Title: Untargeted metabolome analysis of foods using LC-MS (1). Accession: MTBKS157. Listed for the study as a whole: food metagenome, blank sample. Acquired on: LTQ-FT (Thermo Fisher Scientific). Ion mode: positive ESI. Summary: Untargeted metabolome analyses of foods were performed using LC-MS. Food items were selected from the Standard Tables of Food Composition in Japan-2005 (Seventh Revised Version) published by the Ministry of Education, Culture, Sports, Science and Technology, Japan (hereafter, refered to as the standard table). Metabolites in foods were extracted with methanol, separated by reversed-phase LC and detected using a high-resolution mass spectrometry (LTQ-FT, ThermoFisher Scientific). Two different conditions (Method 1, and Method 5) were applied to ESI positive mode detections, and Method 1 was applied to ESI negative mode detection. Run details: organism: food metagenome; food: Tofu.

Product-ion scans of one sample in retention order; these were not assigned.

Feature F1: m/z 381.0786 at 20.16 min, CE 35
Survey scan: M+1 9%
251.0905   1.000; 252.0147   0.444; 363.2958   0.226; 201.0432   0.156; 234.2427   0.142;
249.1035   0.130; 218.9262   0.111; 177.0789   0.096; 353.3402   0.092; 372.4184   0.086;
292.3644   0.070; 337.0177   0.057; 341.1913   0.053; 291.1631   0.051

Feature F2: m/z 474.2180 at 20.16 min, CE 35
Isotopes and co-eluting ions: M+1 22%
345.1661   1.000; 357.3301   0.468; 457.3029   0.313; 342.2585   0.190; 294.1130   0.152

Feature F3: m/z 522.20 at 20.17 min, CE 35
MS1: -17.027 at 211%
342.7663   1.000; 504.8013   0.297; 486.9920   0.239; 324.9946   0.214; 491.3131   0.162;
265.3326   0.106; 340.8425   0.064

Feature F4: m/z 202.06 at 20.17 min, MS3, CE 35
115.9997   1.000; 126.0072   0.198; 184.0063   0.170; 97.9867   0.132; 157.9975   0.064;
142.0224   0.058; 129.9539   0.040; 174.1540   0.032

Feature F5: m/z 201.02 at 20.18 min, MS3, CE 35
173.0555   1.000; 101.7821   0.463; 167.0289   0.452; 183.8593   0.391; 154.8815   0.387;
155.9189   0.312; 172.0318   0.230; 145.9284   0.191; 159.0644   0.118; 129.9474   0.071;
99.9677   0.049; 141.0509   0.049; 113.9918   0.041; 143.6885   0.032

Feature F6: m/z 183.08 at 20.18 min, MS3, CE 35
165.9991   1.000; 117.1698   0.069; 136.9831   0.040

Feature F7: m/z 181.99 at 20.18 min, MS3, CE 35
164.9923   1.000; 136.1291   0.239

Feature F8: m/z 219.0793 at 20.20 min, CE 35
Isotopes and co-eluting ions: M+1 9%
201.9739   1.000; 201.0146   0.671; 116.0224   0.147; 176.0575   0.094; 90.0121   0.069;
102.0020   0.059; 173.0821   0.027; 97.8881   0.022

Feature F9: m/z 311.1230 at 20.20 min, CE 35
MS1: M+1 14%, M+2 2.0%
183.0018   1.000; 182.0094   0.697; 165.0993   0.155; 166.0843   0.127; 295.1791   0.106;
136.1368   0.065; 137.0996   0.051; 294.1753   0.046; 265.7906   0.031; 249.1873   0.025;
147.9613   0.021

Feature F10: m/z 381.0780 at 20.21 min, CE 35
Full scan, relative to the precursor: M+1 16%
251.1386   1.000; 252.1342   0.907; 363.1571   0.535; 249.0117   0.422; 372.9770   0.415;
219.2195   0.373; 360.0751   0.154; 364.2910   0.132; 235.0620   0.129; 337.2570   0.121;
233.8067   0.077; 345.3145   0.035; 216.0505   0.031

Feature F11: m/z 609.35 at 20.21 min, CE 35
218.8719   1.000; 390.3047   0.613; 439.9109   0.377; 289.1307   0.335; 442.4902   0.305;
447.2499   0.232; 260.9614   0.232

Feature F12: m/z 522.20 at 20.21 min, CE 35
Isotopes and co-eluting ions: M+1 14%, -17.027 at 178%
503.5250   1.000; 342.7111   0.200; 325.0413   0.172; 486.3179   0.090

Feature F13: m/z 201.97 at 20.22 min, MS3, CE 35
116.0007   1.000; 97.8422   0.310; 183.9577   0.219; 142.0116   0.150; 157.9072   0.098;
126.0350   0.083; 174.1394   0.032

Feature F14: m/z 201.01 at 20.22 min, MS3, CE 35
173.0366   1.000; 167.0538   0.904; 101.9700   0.527; 154.9377   0.478; 171.9529   0.464;
129.9078   0.388; 183.8994   0.338; 155.9785   0.289; 146.0989   0.204; 158.0492   0.154;
159.0696   0.152; 99.9869   0.125; 131.0922   0.082; 160.0931   0.057

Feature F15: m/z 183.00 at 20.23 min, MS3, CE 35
166.0289   1.000; 137.1984   0.103; 136.5414   0.052; 165.1497   0.036

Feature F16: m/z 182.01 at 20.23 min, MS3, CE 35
164.9922   1.000; 136.0764   0.149

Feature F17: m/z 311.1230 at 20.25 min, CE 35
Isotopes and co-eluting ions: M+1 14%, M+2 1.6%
182.0083   1.000; 165.0554   0.185; 294.2239   0.074; 136.0197   0.052; 269.9834   0.028;
293.2482   0.025

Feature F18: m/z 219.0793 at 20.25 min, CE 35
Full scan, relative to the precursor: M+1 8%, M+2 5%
201.9840   1.000; 201.0181   0.727; 116.0091   0.172; 175.9650   0.115; 89.9444   0.089;
101.9482   0.040; 173.0859   0.038; 97.9533   0.028

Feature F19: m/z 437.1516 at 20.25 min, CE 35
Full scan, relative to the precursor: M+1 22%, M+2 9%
219.0888   1.000; 390.9290   0.263; 392.0063   0.101; 377.3886   0.034; 419.2747   0.029;
306.0402   0.023; 321.1098   0.023; 307.3297   0.022; 221.2380   0.022

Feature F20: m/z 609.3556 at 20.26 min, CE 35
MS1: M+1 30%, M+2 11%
565.2293   1.000; 219.4058   0.939; 316.8195   0.806

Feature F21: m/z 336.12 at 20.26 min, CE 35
207.0735   1.000; 318.2688   0.135; 190.0211   0.060; 171.9798   0.031

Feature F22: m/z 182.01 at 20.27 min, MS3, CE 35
164.9363   1.000; 136.0156   0.200

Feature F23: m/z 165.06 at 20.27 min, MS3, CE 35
147.0021   1.000; 119.0681   0.205; 122.9089   0.196

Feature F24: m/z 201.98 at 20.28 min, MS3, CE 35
116.0094   1.000; 97.9910   0.276; 183.9519   0.149; 159.7531   0.099; 126.0144   0.067;
158.1179   0.041; 172.9351   0.034; 130.0441   0.033; 156.0473   0.025; 174.1867   0.025

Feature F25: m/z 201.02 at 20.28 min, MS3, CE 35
167.0498   1.000; 173.0559   0.844; 154.9647   0.646; 101.9488   0.634; 171.8966   0.616;
183.8869   0.569; 145.8572   0.427; 129.9059   0.370; 158.9302   0.340; 155.9131   0.320;
99.9492   0.156; 144.0067   0.124; 120.6792   0.061; 149.1062   0.057

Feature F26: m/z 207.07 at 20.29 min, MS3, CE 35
189.9976   1.000; 172.0018   0.479; 188.9356   0.408; 103.9213   0.031

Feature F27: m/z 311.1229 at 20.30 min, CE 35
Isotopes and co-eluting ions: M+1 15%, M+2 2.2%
181.9877   1.000; 164.9795   0.188; 294.1379   0.080; 136.0562   0.047; 293.1575   0.025;
269.8699   0.022

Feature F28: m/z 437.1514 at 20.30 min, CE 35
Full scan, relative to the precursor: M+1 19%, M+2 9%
219.0867   1.000; 391.2464   0.177; 419.1411   0.068; 392.1360   0.067; 308.1704   0.046;
396.3778   0.043; 306.9961   0.030

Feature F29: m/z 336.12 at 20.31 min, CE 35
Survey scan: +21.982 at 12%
207.0500   1.000; 190.0055   0.063; 318.2315   0.044; 172.0818   0.035

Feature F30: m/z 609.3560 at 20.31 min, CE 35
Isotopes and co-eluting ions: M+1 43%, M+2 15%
568.2534   1.000; 219.1043   0.781; 590.7436   0.464; 311.2119   0.323; 494.1644   0.301;
435.2853   0.286; 408.9572   0.217; 573.4077   0.200; 549.2665   0.200; 310.0114   0.178;
581.6775   0.148; 373.3469   0.109; 429.3705   0.096; 461.1072   0.088
